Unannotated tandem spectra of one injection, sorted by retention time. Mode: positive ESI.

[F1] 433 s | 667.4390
238.115 | 11%
266.948 | 13%
305.124 | 13%
318.175 | 11%
323.164 | 14%
325.194 | 12%
489.747 | 11%
502.246 | 11%
549.215 | 12%
569.537 | 13%
582.245 | 12%
582.284 | 12%
637.250 | 11%
667.438 | 100%

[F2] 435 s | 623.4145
110.034 | 8%
221.122 | 8%
286.042 | 8%
293.246 | 12%
352.071 | 8%
405.411 | 14%
488.204 | 8%
540.691 | 8%
565.343 | 9%
586.427 | 8%
621.354 | 9%
621.529 | 9%
621.896 | 8%
623.411 | 100%

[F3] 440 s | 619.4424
171.063 | 21%
190.127 | 19%
191.133 | 25%
229.145 | 24%
248.046 | 19%
282.897 | 19%
285.188 | 19%
297.171 | 22%
348.083 | 20%
362.922 | 20%
436.057 | 19%
542.135 | 22%
550.984 | 19%
619.436 | 100%

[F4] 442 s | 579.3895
199.091 | 5%
421.238 | 6%
422.227 | 5%
465.257 | 4%
494.260 | 5%
539.233 | 6%
553.277 | 5%
554.280 | 4%
568.231 | 5%
576.413 | 8%
577.309 | 3%
577.362 | 4%
577.424 | 4%
579.386 | 100%

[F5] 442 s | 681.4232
120.897 | 7%
121.107 | 6%
169.060 | 7%
201.107 | 7%
235.134 | 7%
239.050 | 8%
314.279 | 7%
393.333 | 7%
538.292 | 7%
544.395 | 7%
562.834 | 7%
618.324 | 8%
677.888 | 6%
681.418 | 100%

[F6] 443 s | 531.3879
187.154 | 14%
191.122 | 14%
227.144 | 16%
281.337 | 16%
299.292 | 17%
354.128 | 17%
379.831 | 17%
397.227 | 19%
412.716 | 18%
416.375 | 20%
478.248 | 14%
529.294 | 25%
529.329 | 14%
531.385 | 100%

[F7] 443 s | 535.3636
135.094 | 6%
177.084 | 5%
208.078 | 7%
261.092 | 7%
274.103 | 6%
282.265 | 6%
297.240 | 6%
335.115 | 6%
411.185 | 6%
489.898 | 7%
532.394 | 21%
532.527 | 6%
533.343 | 9%
535.360 | 100%

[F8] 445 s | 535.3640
156.083 | 3%
209.052 | 3%
312.117 | 2%
381.193 | 4%
391.338 | 2%
442.714 | 2%
461.467 | 3%
469.720 | 2%
491.300 | 3%
531.391 | 8%
532.394 | 8%
533.344 | 6%
533.399 | 4%
535.361 | 100%

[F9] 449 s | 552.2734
157.097 | 22%
229.118 | 21%
451.257 | 23%
452.283 | 25%
453.266 | 25%
464.730 | 21%
465.193 | 21%
465.240 | 32%
477.337 | 27%
509.201 | 21%
520.180 | 26%
523.262 | 24%
549.328 | 38%
552.270 | 100%

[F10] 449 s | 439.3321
233.066 | 3%
270.118 | 2%
313.270 | 2%
321.346 | 2%
349.134 | 2%
355.199 | 2%
358.180 | 3%
380.214 | 2%
401.256 | 3%
410.251 | 3%
418.265 | 3%
437.233 | 5%
437.691 | 2%
439.330 | 100%

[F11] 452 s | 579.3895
146.068 | 5%
183.124 | 4%
190.125 | 7%
194.119 | 5%
273.188 | 5%
328.282 | 5%
358.218 | 5%
382.725 | 4%
533.477 | 5%
540.438 | 6%
542.436 | 5%
577.330 | 9%
577.364 | 7%
579.388 | 100%

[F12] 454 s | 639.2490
424.151 | 11%
458.254 | 9%
493.227 | 11%
494.211 | 10%
521.217 | 10%
537.886 | 11%
552.237 | 44%
553.242 | 33%
567.254 | 14%
575.214 | 15%
628.180 | 10%
630.397 | 12%
637.386 | 20%
639.245 | 100%

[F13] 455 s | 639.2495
237.183 | 10%
244.045 | 11%
362.222 | 11%
370.120 | 10%
457.216 | 11%
493.228 | 14%
495.201 | 11%
503.214 | 13%
552.238 | 60%
553.243 | 37%
565.213 | 30%
611.269 | 17%
637.390 | 36%
639.251 | 100%

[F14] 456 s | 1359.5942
155.076 | 9%
205.163 | 13%
241.104 | 12%
328.153 | 13%
442.214 | 9%
481.216 | 12%
631.258 | 9%
643.830 | 10%
816.339 | 11%
949.378 | 13%
982.404 | 10%
1111.687 | 11%
1199.646 | 11%
1359.590 | 100%

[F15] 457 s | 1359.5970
158.966 | 7%
241.103 | 7%
281.089 | 6%
282.105 | 6%
302.125 | 6%
365.113 | 6%
453.169 | 6%
537.350 | 6%
681.166 | 7%
797.328 | 8%
805.028 | 6%
825.337 | 8%
1056.084 | 6%
1359.579 | 100%

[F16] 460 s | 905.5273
149.061 | 9%
239.197 | 10%
303.085 | 11%
377.252 | 9%
384.741 | 10%
389.119 | 10%
469.160 | 9%
475.156 | 13%
599.823 | 9%
604.222 | 10%
903.353 | 11%
903.600 | 9%
903.854 | 12%
905.527 | 100%

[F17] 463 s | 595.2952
158.081 | 8%
232.128 | 6%
290.251 | 6%
339.207 | 6%
359.141 | 8%
446.256 | 7%
523.281 | 6%
551.263 | 17%
552.267 | 13%
553.271 | 8%
592.645 | 7%
593.389 | 20%
593.702 | 8%
595.292 | 100%

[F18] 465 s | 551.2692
450.237 | 3%
461.232 | 6%
463.211 | 3%
473.251 | 3%
474.234 | 3%
482.259 | 2%
495.292 | 3%
523.274 | 3%
524.279 | 3%
533.254 | 8%
534.259 | 7%
535.258 | 3%
549.380 | 5%
551.267 | 100%

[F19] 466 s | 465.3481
117.029 | 3%
224.070 | 3%
235.866 | 3%
272.833 | 3%
368.685 | 3%
369.790 | 2%
383.308 | 5%
384.155 | 2%
441.167 | 3%
454.729 | 3%
459.913 | 3%
463.296 | 4%
463.509 | 3%
465.346 | 100%

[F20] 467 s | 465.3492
95.090 | 3%
121.067 | 3%
226.038 | 3%
341.947 | 3%
356.127 | 3%
371.307 | 3%
383.316 | 4%
396.152 | 3%
408.755 | 3%
419.240 | 3%
460.767 | 3%
463.192 | 3%
463.305 | 4%
465.346 | 100%

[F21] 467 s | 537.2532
128.959 | 5%
407.183 | 7%
409.238 | 6%
421.203 | 7%
422.203 | 7%
436.227 | 7%
481.251 | 7%
507.232 | 5%
508.215 | 6%
509.257 | 24%
510.273 | 8%
523.864 | 5%
535.364 | 11%
537.248 | 100%

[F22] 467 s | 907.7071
142.048 | 7%
173.047 | 7%
226.945 | 9%
243.020 | 9%
391.232 | 9%
465.343 | 100%
466.346 | 27%
467.356 | 13%
485.227 | 7%
565.282 | 7%
616.370 | 8%
774.466 | 7%
829.697 | 7%
866.444 | 7%

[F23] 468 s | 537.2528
205.924 | 4%
220.932 | 4%
226.960 | 4%
313.272 | 4%
408.235 | 5%
409.239 | 5%
437.231 | 7%
449.230 | 5%
509.251 | 13%
510.263 | 6%
533.842 | 5%
535.240 | 7%
535.356 | 15%
537.250 | 100%

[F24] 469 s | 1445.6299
174.088 | 9%
226.952 | 12%
392.275 | 8%
472.194 | 12%
552.270 | 8%
567.231 | 9%
579.339 | 11%
606.194 | 10%
869.110 | 10%
911.420 | 8%
997.397 | 9%
1400.336 | 9%
1415.270 | 10%
1445.617 | 100%

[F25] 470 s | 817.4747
185.136 | 3%
213.105 | 3%
259.096 | 3%
459.359 | 5%
493.381 | 3%
512.318 | 5%
529.211 | 3%
648.300 | 4%
792.446 | 3%
804.538 | 3%
810.998 | 3%
813.510 | 4%
814.520 | 4%
817.472 | 100%

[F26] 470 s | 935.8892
281.146 | 12%
289.069 | 12%
367.138 | 15%
471.186 | 18%
487.148 | 16%
557.230 | 12%
625.247 | 15%
659.194 | 19%
797.323 | 15%
808.363 | 12%
837.217 | 12%
892.361 | 19%
932.872 | 19%
935.885 | 100%

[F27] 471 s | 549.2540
421.233 | 10%
433.205 | 22%
447.213 | 11%
461.197 | 10%
493.213 | 12%
493.262 | 11%
521.255 | 29%
522.256 | 13%
523.275 | 12%
532.236 | 9%
533.248 | 10%
534.260 | 13%
547.356 | 10%
549.250 | 100%

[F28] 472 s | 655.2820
325.276 | 12%
493.227 | 19%
503.201 | 15%
525.237 | 14%
550.254 | 18%
552.239 | 36%
553.233 | 11%
568.264 | 24%
569.274 | 30%
603.368 | 11%
653.256 | 67%
653.374 | 11%
653.511 | 16%
655.275 | 100%

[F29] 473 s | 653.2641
158.963 | 8%
493.228 | 8%
494.222 | 13%
503.212 | 12%
524.240 | 11%
525.249 | 8%
552.239 | 33%
553.243 | 26%
568.276 | 10%
569.267 | 12%
622.235 | 9%
651.252 | 13%
651.393 | 8%
653.260 | 100%

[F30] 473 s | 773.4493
180.082 | 5%
226.949 | 9%
228.008 | 5%
253.087 | 4%
254.085 | 4%
298.116 | 5%
299.919 | 4%
454.305 | 4%
485.274 | 4%
639.163 | 5%
660.488 | 4%
754.362 | 5%
769.507 | 4%
773.445 | 100%

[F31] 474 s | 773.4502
95.051 | 3%
129.056 | 3%
195.112 | 3%
217.107 | 3%
505.918 | 3%
548.403 | 3%
635.372 | 3%
686.411 | 3%
696.489 | 3%
705.358 | 3%
766.428 | 3%
768.357 | 3%
769.478 | 4%
773.445 | 100%

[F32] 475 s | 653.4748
244.013 | 5%
380.194 | 5%
392.241 | 5%
410.250 | 11%
417.195 | 5%
451.265 | 5%
503.213 | 6%
552.235 | 12%
553.240 | 8%
568.275 | 6%
637.459 | 5%
651.243 | 12%
651.407 | 9%
653.468 | 100%

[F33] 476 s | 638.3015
226.948 | 15%
435.168 | 15%
501.237 | 21%
502.240 | 15%
518.251 | 19%
546.242 | 16%
547.253 | 21%
594.307 | 12%
620.282 | 100%
621.286 | 31%
623.300 | 13%
634.446 | 12%
635.454 | 18%
638.293 | 68%

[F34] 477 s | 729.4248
187.072 | 3%
345.241 | 3%
412.655 | 3%
581.732 | 3%
584.255 | 3%
634.911 | 4%
635.152 | 3%
650.658 | 3%
653.178 | 3%
725.469 | 4%
726.463 | 8%
727.460 | 9%
727.639 | 3%
729.416 | 100%

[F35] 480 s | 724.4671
111.114 | 42%
132.988 | 59%
149.059 | 69%
169.083 | 46%
259.109 | 42%
368.892 | 43%
436.245 | 46%
471.241 | 44%
629.224 | 43%
640.793 | 48%
718.852 | 45%
721.497 | 56%
722.478 | 66%
724.459 | 100%

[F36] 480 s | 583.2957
184.034 | 11%
320.310 | 9%
342.688 | 10%
423.054 | 8%
436.233 | 8%
495.239 | 12%
497.216 | 8%
536.234 | 23%
537.248 | 24%
538.247 | 16%
551.259 | 15%
555.296 | 9%
581.413 | 16%
583.292 | 100%

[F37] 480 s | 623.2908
182.036 | 6%
322.182 | 6%
441.151 | 6%
476.226 | 14%
477.230 | 8%
531.241 | 9%
548.377 | 6%
552.266 | 10%
567.774 | 6%
599.844 | 6%
620.483 | 22%
621.444 | 7%
621.492 | 11%
623.285 | 100%

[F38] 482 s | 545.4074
145.069 | 5%
149.141 | 5%
247.176 | 6%
263.118 | 5%
283.145 | 8%
311.115 | 5%
325.257 | 6%
365.197 | 6%
392.370 | 5%
396.231 | 6%
438.246 | 5%
521.616 | 6%
543.351 | 5%
545.404 | 100%

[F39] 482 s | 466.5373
182.124 | 8%
199.029 | 7%
307.231 | 8%
331.855 | 7%
356.228 | 8%
373.735 | 8%
377.862 | 8%
383.231 | 8%
384.241 | 8%
392.217 | 8%
463.289 | 7%
464.302 | 8%
464.786 | 8%
466.534 | 100%

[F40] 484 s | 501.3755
159.118 | 6%
226.946 | 8%
239.175 | 6%
271.060 | 7%
279.037 | 6%
293.123 | 6%
315.186 | 6%
316.162 | 6%
319.241 | 6%
364.702 | 7%
367.707 | 6%
391.294 | 7%
484.354 | 7%
501.373 | 100%

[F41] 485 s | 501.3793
107.053 | 6%
107.086 | 6%
109.105 | 6%
130.157 | 5%
221.018 | 6%
226.953 | 5%
241.044 | 5%
321.053 | 5%
354.697 | 5%
357.141 | 6%
394.328 | 6%
441.158 | 5%
461.698 | 6%
501.376 | 100%

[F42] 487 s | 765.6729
159.114 | 11%
180.089 | 7%
187.105 | 7%
277.127 | 8%
285.171 | 8%
350.896 | 8%
394.330 | 100%
395.334 | 41%
396.334 | 7%
457.147 | 8%
467.287 | 10%
495.743 | 7%
566.366 | 8%
715.452 | 7%

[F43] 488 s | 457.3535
143.032 | 2%
179.110 | 3%
252.091 | 2%
282.142 | 3%
294.157 | 2%
294.184 | 2%
338.120 | 2%
343.222 | 2%
344.236 | 2%
381.329 | 2%
420.723 | 2%
455.252 | 3%
455.280 | 3%
457.350 | 100%

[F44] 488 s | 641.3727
107.967 | 6%
130.169 | 6%
135.080 | 7%
190.121 | 7%
228.125 | 7%
271.159 | 6%
303.136 | 6%
321.129 | 7%
388.007 | 7%
535.295 | 7%
583.044 | 6%
638.274 | 11%
639.404 | 8%
641.368 | 100%

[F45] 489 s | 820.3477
158.963 | 27%
220.088 | 16%
226.950 | 18%
299.107 | 26%
385.149 | 18%
395.175 | 22%
471.172 | 32%
569.268 | 16%
653.296 | 16%
677.269 | 31%
739.321 | 16%
817.838 | 42%
818.597 | 18%
820.340 | 100%

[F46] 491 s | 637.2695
333.242 | 4%
362.925 | 4%
518.227 | 5%
519.240 | 6%
522.219 | 5%
546.227 | 18%
548.229 | 5%
550.224 | 11%
551.224 | 6%
559.231 | 6%
578.241 | 6%
634.449 | 4%
635.302 | 4%
637.265 | 100%

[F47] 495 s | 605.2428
142.937 | 13%
305.167 | 16%
324.175 | 12%
380.305 | 12%
486.205 | 14%
498.199 | 13%
499.214 | 16%
501.230 | 17%
502.238 | 14%
602.438 | 20%
603.225 | 44%
603.317 | 20%
603.412 | 65%
605.240 | 100%

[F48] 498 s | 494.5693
164.996 | 10%
178.160 | 10%
196.142 | 10%
242.285 | 9%
265.198 | 11%
287.090 | 14%
288.923 | 9%
292.915 | 10%
357.739 | 9%
357.878 | 9%
393.810 | 11%
409.214 | 9%
492.549 | 12%
494.564 | 100%

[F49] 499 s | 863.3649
309.134 | 8%
471.178 | 7%
527.270 | 8%
567.237 | 8%
615.728 | 7%
720.282 | 7%
728.794 | 9%
816.349 | 9%
859.519 | 9%
860.358 | 10%
860.546 | 9%
860.852 | 10%
861.495 | 9%
863.359 | 100%

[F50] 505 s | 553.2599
142.940 | 4%
158.958 | 2%
177.107 | 2%
226.950 | 3%
242.118 | 3%
260.029 | 2%
419.186 | 3%
420.176 | 4%
471.983 | 2%
475.058 | 2%
498.156 | 3%
517.810 | 3%
551.257 | 3%
553.256 | 100%

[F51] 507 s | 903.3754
175.087 | 65%
223.089 | 77%
281.096 | 100%
335.122 | 70%
395.168 | 99%
403.234 | 72%
407.152 | 71%
430.940 | 60%
567.250 | 88%
568.286 | 66%
600.276 | 94%
643.260 | 72%
806.324 | 72%
900.564 | 64%

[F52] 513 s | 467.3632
133.103 | 3%
210.110 | 3%
236.855 | 3%
365.228 | 3%
366.165 | 3%
371.101 | 3%
391.745 | 3%
402.304 | 3%
407.221 | 3%
418.914 | 3%
428.693 | 3%
465.188 | 3%
465.262 | 5%
467.362 | 100%

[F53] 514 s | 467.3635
122.097 | 1%
226.945 | 1%
339.945 | 1%
342.146 | 1%
381.053 | 1%
399.204 | 1%
410.262 | 1%
425.747 | 1%
432.181 | 1%
464.272 | 1%
465.253 | 2%
465.441 | 1%
465.780 | 1%
467.361 | 100%

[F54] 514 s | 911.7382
197.013 | 8%
197.078 | 8%
197.128 | 8%
227.999 | 9%
405.980 | 9%
437.309 | 8%
464.315 | 8%
466.535 | 16%
467.358 | 100%
468.366 | 50%
469.374 | 11%
514.284 | 8%
604.374 | 8%
909.946 | 8%

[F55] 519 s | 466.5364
135.050 | 4%
186.042 | 4%
197.170 | 4%
268.920 | 4%
299.120 | 4%
342.205 | 5%
357.661 | 4%
369.183 | 4%
371.231 | 4%
393.724 | 4%
420.234 | 4%
463.308 | 9%
464.299 | 5%
466.535 | 100%

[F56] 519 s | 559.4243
161.131 | 14%
164.159 | 10%
189.095 | 9%
227.114 | 10%
227.186 | 11%
337.246 | 11%
445.727 | 9%
461.255 | 9%
485.232 | 10%
490.794 | 11%
493.283 | 10%
528.288 | 10%
545.906 | 12%
559.422 | 100%

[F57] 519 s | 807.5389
180.088 | 19%
202.069 | 69%
326.121 | 19%
388.279 | 32%
453.297 | 19%
509.283 | 14%
580.315 | 14%
593.339 | 12%
623.359 | 20%
624.347 | 13%
649.442 | 14%
789.487 | 13%
804.481 | 24%
805.521 | 100%

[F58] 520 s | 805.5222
202.069 | 27%
308.114 | 5%
326.125 | 7%
388.280 | 16%
397.147 | 4%
511.299 | 6%
577.361 | 5%
623.352 | 8%
675.366 | 4%
676.379 | 5%
801.468 | 11%
802.483 | 21%
803.489 | 12%
805.520 | 100%

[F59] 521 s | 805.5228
189.062 | 5%
202.069 | 28%
296.071 | 5%
326.123 | 6%
353.926 | 5%
388.279 | 17%
453.295 | 9%
623.350 | 15%
624.360 | 6%
675.375 | 5%
801.478 | 10%
802.480 | 13%
803.492 | 7%
805.520 | 100%

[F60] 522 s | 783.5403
119.087 | 13%
161.104 | 20%
180.088 | 100%
181.089 | 15%
226.953 | 14%
273.217 | 14%
523.437 | 14%
524.455 | 28%
586.441 | 16%
731.514 | 18%
749.531 | 14%
750.519 | 14%
765.530 | 33%
766.529 | 17%

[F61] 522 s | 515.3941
129.068 | 5%
138.059 | 5%
173.097 | 5%
194.938 | 5%
219.914 | 4%
247.042 | 5%
364.225 | 5%
395.215 | 5%
426.314 | 5%
439.744 | 5%
446.287 | 4%
469.338 | 5%
513.293 | 5%
515.392 | 100%

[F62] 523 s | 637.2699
491.243 | 11%
492.246 | 4%
501.226 | 5%
502.232 | 2%
505.261 | 2%
506.267 | 1%
518.223 | 1%
535.233 | 3%
536.231 | 1%
550.258 | 26%
551.261 | 13%
552.267 | 2%
563.226 | 4%
637.267 | 100%

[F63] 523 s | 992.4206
147.138 | 10%
202.074 | 9%
226.954 | 11%
314.185 | 9%
459.662 | 8%
653.282 | 9%
768.834 | 9%
783.365 | 8%
810.414 | 9%
850.333 | 9%
989.758 | 21%
990.419 | 13%
990.774 | 11%
992.413 | 100%

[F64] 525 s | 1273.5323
348.276 | 2%
354.989 | 3%
608.004 | 4%
609.263 | 3%
623.288 | 5%
624.292 | 3%
635.253 | 4%
636.263 | 3%
637.265 | 100%
638.267 | 46%
639.268 | 17%
640.276 | 4%
1251.728 | 3%
1273.527 | 3%

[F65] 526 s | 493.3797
145.105 | 10%
168.065 | 8%
173.131 | 9%
215.249 | 9%
218.926 | 11%
221.857 | 8%
242.279 | 9%
249.107 | 9%
258.088 | 8%
288.917 | 11%
355.312 | 8%
418.261 | 11%
443.733 | 9%
493.373 | 100%

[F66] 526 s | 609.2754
314.279 | 10%
435.220 | 23%
449.250 | 11%
477.224 | 14%
478.245 | 17%
550.257 | 29%
551.256 | 16%
552.262 | 14%
564.158 | 16%
565.161 | 13%
567.169 | 10%
588.505 | 13%
607.393 | 18%
609.268 | 100%

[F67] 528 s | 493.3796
127.036 | 2%
199.066 | 2%
211.117 | 2%
274.140 | 2%
294.307 | 2%
330.113 | 2%
338.160 | 2%
364.771 | 2%
373.223 | 2%
413.250 | 3%
444.358 | 2%
479.209 | 2%
490.319 | 3%
493.377 | 100%

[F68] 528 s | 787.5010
123.121 | 4%
129.051 | 2%
201.079 | 2%
413.849 | 2%
493.276 | 11%
494.289 | 7%
535.289 | 5%
536.294 | 4%
567.417 | 2%
598.800 | 3%
625.440 | 3%
785.521 | 3%
785.537 | 3%
787.494 | 100%

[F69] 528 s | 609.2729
455.139 | 27%
476.218 | 40%
482.150 | 31%
550.259 | 52%
551.270 | 34%
552.271 | 26%
564.153 | 100%
565.164 | 84%
566.158 | 47%
567.147 | 30%
582.166 | 76%
584.166 | 32%
607.476 | 25%
609.271 | 88%

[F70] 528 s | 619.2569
477.229 | 19%
485.234 | 31%
500.217 | 38%
515.241 | 18%
528.218 | 29%
531.240 | 22%
545.219 | 26%
546.220 | 26%
550.255 | 27%
551.263 | 37%
559.227 | 31%
605.268 | 24%
617.235 | 39%
619.253 | 100%

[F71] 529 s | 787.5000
201.129 | 5%
317.212 | 5%
349.168 | 4%
432.247 | 5%
493.279 | 27%
494.275 | 12%
535.283 | 10%
625.429 | 7%
750.944 | 4%
784.447 | 5%
785.449 | 5%
785.494 | 5%
785.533 | 5%
787.495 | 100%

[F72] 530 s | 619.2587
476.211 | 30%
485.232 | 29%
500.215 | 44%
515.235 | 26%
531.236 | 48%
545.215 | 30%
546.220 | 35%
550.255 | 26%
551.268 | 33%
559.228 | 64%
605.280 | 42%
617.236 | 41%
617.427 | 79%
619.256 | 100%

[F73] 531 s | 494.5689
179.070 | 8%
185.884 | 8%
194.088 | 7%
270.316 | 8%
280.106 | 8%
288.917 | 7%
324.866 | 7%
398.206 | 7%
417.208 | 9%
420.372 | 8%
488.283 | 8%
491.446 | 7%
492.977 | 8%
494.564 | 100%

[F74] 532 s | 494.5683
187.151 | 8%
188.105 | 8%
216.187 | 8%
242.287 | 10%
252.150 | 8%
253.039 | 10%
270.311 | 8%
288.920 | 8%
309.233 | 7%
391.775 | 10%
430.907 | 7%
490.413 | 8%
492.548 | 7%
494.564 | 100%

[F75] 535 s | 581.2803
448.240 | 9%
476.220 | 24%
477.225 | 13%
503.243 | 10%
524.234 | 10%
537.241 | 11%
537.281 | 14%
549.250 | 25%
550.257 | 23%
551.262 | 11%
553.286 | 14%
554.293 | 9%
579.232 | 33%
581.275 | 100%

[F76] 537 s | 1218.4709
225.237 | 9%
287.940 | 8%
288.126 | 8%
294.283 | 9%
479.170 | 9%
482.863 | 8%
534.255 | 11%
535.269 | 100%
536.272 | 50%
577.211 | 8%
652.281 | 13%
1032.962 | 8%
1054.487 | 7%
1215.494 | 7%

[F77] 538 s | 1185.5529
535.268 | 24%
536.272 | 5%
537.275 | 2%
550.256 | 7%
551.261 | 4%
651.283 | 100%
652.286 | 45%
653.288 | 15%

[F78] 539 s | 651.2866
491.243 | 9%
492.247 | 3%
501.228 | 3%
503.207 | 1%
505.259 | 2%
506.262 | 1%
519.239 | 1%
535.232 | 2%
550.257 | 31%
551.261 | 15%
552.263 | 2%
563.228 | 5%
564.237 | 1%
651.284 | 100%

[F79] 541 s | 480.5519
210.239 | 8%
223.047 | 8%
233.066 | 9%
256.301 | 9%
281.113 | 8%
282.282 | 10%
344.144 | 11%
436.265 | 9%
444.251 | 9%
450.449 | 8%
462.326 | 9%
463.343 | 9%
477.738 | 9%
480.549 | 100%

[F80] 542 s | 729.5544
276.051 | 5%
489.229 | 7%
501.226 | 7%
504.245 | 5%
530.243 | 4%
622.317 | 6%
623.331 | 5%
624.348 | 5%
634.319 | 11%
669.742 | 5%
710.333 | 22%
711.335 | 12%
727.457 | 8%
729.547 | 100%

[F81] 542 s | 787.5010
148.079 | 10%
149.132 | 18%
309.242 | 21%
493.282 | 31%
494.277 | 14%
507.255 | 23%
509.282 | 21%
510.281 | 11%
519.287 | 11%
520.288 | 17%
533.273 | 12%
536.346 | 13%
785.481 | 83%
787.492 | 100%

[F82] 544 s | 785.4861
180.084 | 13%
219.176 | 6%
292.272 | 5%
315.192 | 6%
493.277 | 10%
494.292 | 9%
507.264 | 8%
544.459 | 6%
584.364 | 5%
607.446 | 6%
767.544 | 8%
781.497 | 6%
783.506 | 5%
785.479 | 100%

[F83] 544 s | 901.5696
111.045 | 7%
156.987 | 7%
226.945 | 10%
246.119 | 7%
285.171 | 6%
499.320 | 7%
546.853 | 7%
551.288 | 7%
567.877 | 8%
688.540 | 7%
746.397 | 7%
830.362 | 6%
898.601 | 7%
901.562 | 100%

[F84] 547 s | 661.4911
144.064 | 13%
190.119 | 8%
301.161 | 8%
332.294 | 8%
379.373 | 8%
381.286 | 8%
439.201 | 8%
465.379 | 7%
532.371 | 8%
533.241 | 8%
628.405 | 8%
659.481 | 9%
659.521 | 10%
661.482 | 100%

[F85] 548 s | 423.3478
107.084 | 2%
199.047 | 2%
288.919 | 3%
289.920 | 2%
327.037 | 2%
373.216 | 2%
389.741 | 2%
390.248 | 2%
398.732 | 2%
402.739 | 2%
413.736 | 2%
421.234 | 3%
421.381 | 2%
423.346 | 100%

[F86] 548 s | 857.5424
121.105 | 10%
174.943 | 12%
200.098 | 11%
203.068 | 11%
241.119 | 10%
259.173 | 10%
310.299 | 10%
427.157 | 10%
435.203 | 11%
610.939 | 12%
766.423 | 10%
855.506 | 22%
855.603 | 11%
857.538 | 100%

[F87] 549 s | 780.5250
128.039 | 4%
133.103 | 4%
171.116 | 4%
183.074 | 4%
186.135 | 4%
275.130 | 4%
284.245 | 4%
329.861 | 4%
423.349 | 12%
424.354 | 5%
745.540 | 4%
763.556 | 4%
778.581 | 5%
780.523 | 100%

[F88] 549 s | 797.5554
93.071 | 17%
180.087 | 100%
255.213 | 16%
310.235 | 16%
538.458 | 16%
566.461 | 18%
579.369 | 16%
600.471 | 14%
618.467 | 16%
675.373 | 23%
743.512 | 16%
745.539 | 30%
779.542 | 26%
780.555 | 18%

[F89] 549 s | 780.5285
231.184 | 3%
369.990 | 3%
374.305 | 3%
375.272 | 2%
423.347 | 4%
425.353 | 3%
497.362 | 2%
567.314 | 2%
679.420 | 3%
763.523 | 7%
777.489 | 3%
777.565 | 2%
778.473 | 5%
780.525 | 100%

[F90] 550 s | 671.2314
525.200 | 27%
526.201 | 12%
527.203 | 19%
535.185 | 12%
538.194 | 13%
539.236 | 12%
569.201 | 12%
584.219 | 73%
585.223 | 27%
586.225 | 46%
599.218 | 11%
655.527 | 15%
669.451 | 21%
671.229 | 100%

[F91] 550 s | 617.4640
124.108 | 7%
145.108 | 11%
164.049 | 7%
165.977 | 8%
180.070 | 7%
188.032 | 11%
315.219 | 7%
506.793 | 8%
597.389 | 9%
598.046 | 7%
613.918 | 8%
614.497 | 7%
615.424 | 11%
617.461 | 100%

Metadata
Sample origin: Cyanobacteria
Acquired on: maXis
Study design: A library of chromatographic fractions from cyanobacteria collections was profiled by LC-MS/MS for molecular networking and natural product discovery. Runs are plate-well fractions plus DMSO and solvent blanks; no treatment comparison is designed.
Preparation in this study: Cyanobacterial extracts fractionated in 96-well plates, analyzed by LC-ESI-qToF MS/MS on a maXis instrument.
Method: LC-ESI-qToF MS/MS, maXis
Dataset: Cyanobacteria
Accession: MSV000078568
